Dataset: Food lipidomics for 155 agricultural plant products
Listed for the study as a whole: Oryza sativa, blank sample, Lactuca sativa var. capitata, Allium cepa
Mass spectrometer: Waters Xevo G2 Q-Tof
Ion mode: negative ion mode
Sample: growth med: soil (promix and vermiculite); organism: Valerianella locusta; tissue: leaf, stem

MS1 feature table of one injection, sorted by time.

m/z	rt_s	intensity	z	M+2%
671.471	137	4.2e2	-	-
839.482	137	3.2e2	-	-
324.720	137	2.7e2	-	-
1013.587	137	2.7e2	-	-
823.491	138	5.7e2	1	-
669.453	138	3.4e2	-	-
219.951	138	2.8e2	-	-
263.885	138	2.7e2	-	-
793.487	138	2.3e2	-	-
693.450	138	3.7e2	-	-
695.479	138	3.7e2	-	-
123.057	138	2.2e2	-	-
353.091	138	3.6e2	-	-
844.503	138	2.7e2	-	-
177.901	139	3.9e2	-	-
812.524	139	3.3e2	-	-
591.263	139	3.2e2	-	-
121.044	139	7.8e2	-	-
107.025	139	2.4e2	-	-
341.048	139	2.0e2	-	-
868.446	139	2.0e2	-	-
195.811	139	5.2e2	-	-
611.380	139	5.1e2	-	-
199.808	139	4.4e2	-	-
764.481	139	3.0e2	-	-
142.887	139	2.2e2	-	-
144.884	139	3.1e2	-	-
137.008	140	2.2e2	-	-
678.200	140	3.2e2	-	-
1013.575	140	2.0e2	-	-
772.465	140	2.7e2	-	-
840.479	140	2.5e2	-	-
672.472	141	2.6e2	-	-
498.072	141	2.1e2	-	-
180.841	142	9.0e2	-	-
378.150	142	5.2e2	-	-
811.439	142	3.3e2	-	-
746.464	142	3.1e2	1	-
134.036	142	2.1e2	-	-
257.818	143	7.3e2	-	-
